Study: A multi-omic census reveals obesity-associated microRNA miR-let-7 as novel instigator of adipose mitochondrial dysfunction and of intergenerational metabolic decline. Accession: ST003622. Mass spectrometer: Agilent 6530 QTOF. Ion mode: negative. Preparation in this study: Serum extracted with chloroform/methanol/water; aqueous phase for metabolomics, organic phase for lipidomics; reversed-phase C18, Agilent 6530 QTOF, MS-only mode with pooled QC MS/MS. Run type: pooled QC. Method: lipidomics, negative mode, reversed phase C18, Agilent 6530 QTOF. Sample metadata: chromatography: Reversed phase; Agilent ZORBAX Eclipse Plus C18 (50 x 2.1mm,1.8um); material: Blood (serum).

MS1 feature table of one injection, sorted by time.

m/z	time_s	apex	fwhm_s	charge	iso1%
319.227	47	1.2e3	4	-	-
409.258	47	3.3e3	3	-	-
218.933	47	2.9e3	4	-	-
501.297	47	2.2e3	3	-	-
403.207	47	2.1e3	4	-	-
249.150	47	1.9e3	3	-	-
607.358	47	1.8e3	2	-	-
132.867	47	1.7e3	5	-	-
563.331	47	1.5e3	4	-	-
311.171	47	1.4e3	4	-	-
939.585	47	1.4e3	3	1	48
193.120	47	1.3e3	3	-	-
195.086	47	1.3e3	4	-	-
256.234	47	1.2e3	3	-	-
391.284	47	1.2e3	3	-	-
219.175	47	1.1e3	3	-	-
143.022	48	3.2e3	6	-	-
169.122	48	2.6e3	3	-	-
217.121	48	2.4e3	5	-	-
197.051	48	1.7e3	5	-	-
373.164	48	1.4e3	3	-	-
227.201	48	1.4e3	5	-	-
698.319	48	1.3e3	4	-	-
352.210	48	1.1e3	4	-	-
386.235	48	1.1e3	3	-	-
121.031	48	2.3e3	3	-	-
269.212	48	2.2e3	5	-	-
221.018	48	2.0e3	4	-	-
101.002	48	1.9e3	5	-	-
620.302	48	1.9e3	4	-	-
305.216	48	1.8e3	3	-	-
134.865	48	1.7e3	5	-	-
621.309	48	1.4e3	4	-	-
821.484	48	1.2e3	3	-	-
215.034	49	2.9e3	12	-	-
295.226	49	2.8e3	6	-	-
138.020	49	1.7e3	5	-	-
203.027	49	1.4e3	4	-	-
219.004	49	1.3e3	3	-	-
401.130	49	1.3e3	5	-	-
407.193	49	1.3e3	3	-	-
209.004	49	1.3e3	5	-	-
315.252	49	1.2e3	3	-	-
181.006	49	1.2e3	5	-	-
455.295	49	1.1e3	2	-	-
377.154	49	2.1e3	3	-	-
499.327	49	1.7e3	4	-	-
777.465	49	1.7e3	3	-	-
433.214	49	1.7e3	5	-	-
151.000	49	1.5e3	3	-	-
483.269	49	1.4e3	4	-	-
709.397	49	1.3e3	2	-	-
183.139	49	1.2e3	2	-	-
686.317	49	1.2e3	4	-	-
300.016	49	1.2e3	3	-	-
335.209	49	1.1e3	3	-	-
293.049	50	2.6e3	4	-	-
405.190	50	1.7e3	3	-	-
1214.180	51	1.9e3	6	-	-
337.208	52	2.8e3	9	-	-
1246.186	52	1.7e3	2	-	-
1186.149	53	2.6e3	6	-	-
988.601	53	1.8e3	5	-	-
689.409	53	1.6e3	2	-	-
1031.974	53	1.6e3	2	-	-
1198.186	53	1.5e3	6	-	-
1226.217	53	1.3e3	5	-	-
1092.141	53	2.6e3	5	-	-
1051.948	53	2.0e3	4	-	-
1116.137	54	2.1e3	3	-	-
645.383	54	1.7e3	3	-	-
381.232	55	2.9e3	6	-	-
601.351	55	1.9e3	9	-	-
335.144	55	1.9e3	7	-	-
425.257	55	1.9e3	5	-	-
183.138	55	1.8e3	5	-	-
421.167	55	1.7e3	3	-	-
627.017	55	1.5e3	15	-	-
539.318	55	1.5e3	5	-	-
447.042	55	1.3e3	6	-	-
821.516	55	1.2e3	3	-	-
689.174	56	2.7e3	9	-	-
116.972	56	2.6e3	16	-	-
373.019	56	2.1e3	5	-	-
401.134	56	2.1e3	4	-	-
293.049	56	1.8e3	8	-	-
146.980	56	1.5e3	6	-	-
620.997	56	1.5e3	3	-	-
551.032	56	1.4e3	4	-	-
311.173	56	1.3e3	2	-	-
233.026	56	1.3e3	6	-	-
132.867	56	1.3e3	8	-	-
710.322	56	1.2e3	3	-	-
753.449	56	1.1e3	3	-	-
341.112	56	2.9e3	14	-	-
293.053	56	1.9e3	5	-	-
777.491	56	1.6e3	5	-	-
555.326	56	1.5e3	2	-	-
359.006	56	1.4e3	5	-	-
335.218	56	1.2e3	5	-	-
469.029	57	3.1e3	11	-	-
165.041	57	3.1e3	6	-	-
417.035	57	1.6e3	4	-	-
359.184	57	1.3e3	8	-	-
321.006	57	1.1e3	3	-	-
621.006	57	1.1e3	4	-	-
243.196	57	3.3e3	5	-	-
291.199	57	3.1e3	4	-	-
150.999	57	2.4e3	10	-	-
545.015	57	2.4e3	15	-	-
209.004	57	1.9e3	16	-	-
538.997	57	1.8e3	16	-	-
422.136	57	1.4e3	14	-	-
496.295	57	1.2e3	8	-	-
449.004	57	1.2e3	7	-	-
482.155	57	1.2e3	7	-	-
473.267	57	1.2e3	5	-	-
118.969	57	1.2e3	4	-	-
478.986	57	1.1e3	5	-	-
388.253	58	3.4e3	5	-	-
291.008	58	3.0e3	11	-	-
335.033	58	2.6e3	10	-	-
653.302	58	2.4e3	5	1	41
340.127	58	1.9e3	17	-	-
377.224	58	1.3e3	3	-	-
482.149	58	1.2e3	4	-	-
185.040	58	1.1e3	4	-	-
161.046	58	1.1e3	21	-	-
169.013	58	1.1e3	17	-	-
475.217	58	2.8e3	13	-	-
276.992	58	2.4e3	19	-	-
753.188	58	2.0e3	6	-	-
509.288	58	1.9e3	6	-	-
329.019	58	1.4e3	18	-	-
202.036	58	1.3e3	5	-	-
225.149	58	1.3e3	2	-	-
157.121	58	1.1e3	17	-	-
450.261	59	2.3e3	7	-	-
556.311	59	2.0e3	3	-	-
292.026	59	1.8e3	2	-	-
824.358	59	1.6e3	11	-	-
220.082	59	1.4e3	24	-	-
674.411	59	1.4e3	6	-	-
510.302	59	1.3e3	8	-	-
480.293	59	1.2e3	6	-	-
434.236	59	1.2e3	3	-	-
306.026	59	2.3e3	23	-	-
336.183	59	2.2e3	8	-	-
818.336	59	2.0e3	11	1	49
181.006	59	1.9e3	6	-	-
203.032	59	1.6e3	16	-	-
495.296	59	1.5e3	6	-	-
231.048	59	1.3e3	10	-	-
677.410	59	1.1e3	2	-	-
630.385	60	2.9e3	7	-	-
101.001	60	2.5e3	12	-	-
733.464	60	2.1e3	8	-	-
298.244	60	1.8e3	5	-	-
565.330	60	1.6e3	5	-	-
900.341	60	1.3e3	9	-	-
280.102	60	1.2e3	5	-	-
461.254	60	1.2e3	5	-	-
218.933	60	3.4e3	37	-	-
209.153	60	2.8e3	6	-	-
563.329	60	2.4e3	7	-	-
506.266	60	1.7e3	7	-	-
219.003	60	1.5e3	28	-	-
1080.002	60	1.4e3	6	-	-
720.440	60	1.2e3	2	-	-
533.285	60	1.2e3	8	-	-
169.064	60	1.1e3	4	-	-
497.288	60	1.1e3	6	-	-
269.093	61	2.8e3	5	-	-
283.032	61	2.6e3	15	-	-
353.217	61	2.3e3	5	-	-
373.038	61	1.8e3	3	-	-
212.095	61	1.6e3	3	-	-
351.212	61	1.4e3	4	-	-
534.290	61	1.2e3	8	-	-
183.008	61	1.2e3	18	-	-
382.013	61	1.2e3	12	-	-
311.170	61	1.1e3	4	-	-
221.154	61	3.3e3	11	-	-
225.006	61	2.9e3	8	-	-
564.330	61	2.7e3	11	-	-
419.273	61	1.9e3	7	-	-
571.323	61	1.4e3	7	-	-
646.368	61	1.2e3	10	-	-
567.324	61	1.2e3	5	-	-
235.168	62	2.8e3	8	-	-
303.158	62	2.3e3	8	-	-
762.441	62	1.5e3	6	-	-
817.202	62	1.1e3	7	-	-
844.448	62	1.1e3	5	-	-
665.396	62	1.1e3	5	-	-
689.437	62	2.4e3	5	-	-
128.034	62	1.4e3	23	-	-
186.039	62	1.4e3	9	-	-
459.252	62	1.3e3	12	-	-
616.320	62	1.1e3	4	-	-
113.989	63	2.1e3	53	-	-
373.043	63	1.6e3	2	-	-
774.441	63	1.3e3	7	-	-
506.283	63	1.2e3	6	-	-
633.359	63	1.1e3	2	-	-
573.339	63	1.9e3	7	-	-
337.226	63	1.5e3	12	-	-
647.346	63	1.4e3	7	-	-
1261.681	63	1.3e3	9	1	70
449.153	63	1.3e3	10	-	-
335.220	63	1.2e3	5	-	-
241.213	63	1.2e3	5	-	-
1179.678	64	2.6e3	8	1	60
718.414	64	2.2e3	5	-	-
1203.679	64	2.0e3	9	1	65
1019.608	64	1.4e3	9	1	70
565.324	64	1.3e3	8	-	-
640.293	64	1.2e3	5	-	-
527.309	64	1.2e3	6	-	-
292.026	64	2.6e3	3	-	-
608.346	64	2.5e3	5	1	50
294.180	64	2.1e3	23	-	-
1043.610	64	1.3e3	6	1	66
1641.007	64	1.1e3	6	1	104
425.233	65	2.9e3	5	1	41
185.154	65	2.7e3	10	-	-
760.337	65	2.6e3	10	1	52
645.403	65	1.9e3	3	-	-
800.418	65	1.8e3	7	1	50
1169.677	65	1.6e3	8	1	66
483.251	65	1.4e3	4	-	-
133.032	65	1.4e3	16	-	-
1227.681	65	1.3e3	8	-	-
787.534	65	1.2e3	2	-	-
299.258	65	2.5e3	4	-	-
279.231	65	2.1e3	17	-	-
603.615	65	1.6e3	4	-	-
447.217	65	1.4e3	5	-	-
381.252	65	1.4e3	2	-	-
433.065	66	1.5e3	3	-	-
173.082	66	1.1e3	5	-	-
566.342	66	3.1e3	6	-	-
195.085	66	2.1e3	6	-	-
730.416	66	2.0e3	4	-	-
300.009	66	1.9e3	20	-	-
766.352	66	1.8e3	7	1	49
135.030	66	1.8e3	17	-	-
197.051	66	1.7e3	6	-	-
138.020	66	1.6e3	31	-	-
729.388	66	1.3e3	6	-	-
233.025	66	1.2e3	4	-	-
158.937	66	1.1e3	7	-	-
645.407	67	2.3e3	8	-	-
341.110	67	2.0e3	2	-	-
730.410	67	1.8e3	10	1	57
325.182	67	1.4e3	14	-	-
431.215	67	1.4e3	4	-	-
397.228	67	1.3e3	5	-	-
373.038	67	1.2e3	5	-	-
351.215	67	2.8e3	7	-	-
353.212	67	2.2e3	6	-	-
361.160	67	1.4e3	5	-	-
369.213	67	1.3e3	5	-	-
737.437	67	1.1e3	11	-	-
756.394	68	2.3e3	5	1	51
567.337	68	1.5e3	15	-	-
314.979	68	1.3e3	6	-	-
280.105	68	1.2e3	20	-	-
155.002	68	2.9e3	21	-	-
674.391	68	2.6e3	8	-	-
239.060	68	2.3e3	4	-	-
197.049	68	2.2e3	64	-	-
341.117	68	1.7e3	8	-	-
212.098	68	1.5e3	8	-	-
670.391	68	1.4e3	5	-	-
311.169	68	1.4e3	6	-	-
559.291	68	2.5e3	6	-	-
519.286	68	1.6e3	8	-	-
600.337	68	1.4e3	7	-	-
652.377	68	1.4e3	4	-	-
599.324	69	3.0e3	5	-	-
601.375	69	2.3e3	9	-	-
195.081	69	2.1e3	5	-	-
552.295	69	2.1e3	4	-	-
697.360	69	1.8e3	8	-	-
352.214	69	1.8e3	29	-	-
511.309	69	1.8e3	8	1	44
241.217	69	1.2e3	4	-	-
646.393	69	1.2e3	3	-	-
1155.674	69	1.1e3	8	-	-
606.362	69	2.6e3	11	-	-
601.368	69	2.3e3	3	-	-
612.320	69	1.5e3	4	-	-
239.122	69	1.4e3	13	-	-
381.247	69	1.3e3	5	-	-
202.035	69	1.3e3	7	-	-
686.376	70	2.4e3	10	-	-
199.170	70	1.8e3	6	-	-
600.349	70	1.2e3	5	-	-
805.473	70	1.2e3	12	-	-
301.003	70	2.8e3	21	1	24
375.182	70	1.8e3	17	-	-
652.354	70	1.4e3	5	-	-
714.357	70	1.3e3	4	-	-
675.415	71	1.4e3	7	-	-
447.206	71	1.4e3	8	-	-
687.389	71	1.3e3	7	-	-
212.100	71	1.2e3	11	-	-
734.321	71	1.2e3	10	-	-
614.362	71	3.2e3	7	1	47
1213.683	71	2.6e3	6	-	-
279.233	71	2.1e3	2	-	-
435.252	71	1.8e3	8	-	-
592.306	71	1.7e3	11	-	-
558.343	72	2.6e3	7	-	-
531.331	72	2.3e3	5	-	-
1207.666	72	2.0e3	6	1	69
1100.696	72	1.6e3	8	-	-
1627.012	72	1.4e3	4	1	99
467.283	72	1.4e3	6	-	-
1050.017	72	1.2e3	4	-	-
559.312	72	1.1e3	3	-	-
373.043	72	1.1e3	3	-	-
532.305	72	2.0e3	10	-	-
236.972	72	1.9e3	22	-	-
431.229	72	1.6e3	5	-	-
249.976	72	1.6e3	9	-	-
1214.686	73	1.7e3	7	1	44
609.331	73	1.7e3	9	-	-
761.448	73	1.5e3	11	-	-
157.084	73	1.3e3	13	-	-
592.315	73	1.2e3	10	-	-
195.086	73	1.7e3	4	-	-
1571.022	73	1.5e3	5	1	86
1594.018	74	3.1e3	6	1	59
515.268	74	1.8e3	6	-	-
303.002	74	1.7e3	7	-	-
669.349	74	1.7e3	2	-	-
473.260	74	1.2e3	4	-	-
240.975	74	2.0e3	26	-	-
800.362	74	1.8e3	11	1	45
1157.696	74	1.7e3	9	1	62
441.263	75	1.9e3	11	-	-
475.219	75	2.4e3	6	-	-
794.340	75	2.3e3	10	-	-
947.610	75	1.5e3	6	1	78
401.135	75	1.4e3	10	-	-
723.382	75	1.2e3	4	-	-
415.229	75	1.2e3	5	-	-
240.972	76	1.6e3	4	-	-
876.343	76	1.4e3	12	-	-
295.226	76	2.8e3	14	1	29
195.084	76	1.8e3	14	-	-
512.321	76	1.2e3	7	-	-
233.024	76	1.2e3	6	-	-
269.129	76	1.1e3	6	-	-
397.235	77	1.5e3	6	-	-
254.219	77	1.1e3	31	-	-
224.025	77	2.6e3	48	-	-
225.006	77	1.9e3	4	-	-
544.327	77	1.3e3	3	-	-
377.226	77	1.3e3	12	-	-
158.937	77	1.1e3	7	-	-
717.419	78	1.8e3	11	-	-
413.267	78	1.4e3	4	-	-
306.172	78	1.1e3	8	-	-
317.173	78	1.1e3	3	-	-
341.111	78	2.2e3	22	-	-
217.122	78	2.2e3	14	-	-
300.011	78	1.8e3	5	-	-
365.266	78	1.6e3	5	-	-
247.169	78	1.4e3	6	-	-
718.418	78	1.3e3	2	-	-
211.169	79	2.4e3	7	-	-
739.363	79	1.9e3	6	-	-
283.033	79	1.8e3	29	-	-
514.322	79	1.4e3	11	-	-
282.175	79	1.2e3	5	-	-
314.978	79	1.1e3	10	-	-
269.089	79	2.1e3	15	-	-
598.370	79	1.9e3	6	-	-
287.993	79	1.4e3	9	-	-
587.357	79	1.3e3	8	-	-
301.003	80	2.7e3	13	-	-
225.060	80	2.3e3	6	-	-
565.184	80	1.2e3	9	-	-
363.176	80	2.0e3	5	-	-
634.336	80	1.7e3	7	-	-
1265.716	80	1.5e3	4	1	56
640.378	80	1.4e3	9	-	-
902.356	81	1.8e3	10	1	50
306.028	81	1.7e3	19	-	-
558.334	81	1.6e3	7	-	-
282.251	81	1.2e3	66	-	-
165.041	81	2.4e3	5	-	-
826.371	81	2.2e3	8	-	-
610.356	81	1.2e3	8	-	-
569.340	82	2.3e3	5	1	36
664.383	82	1.9e3	10	-	-
1183.711	82	1.7e3	6	1	68
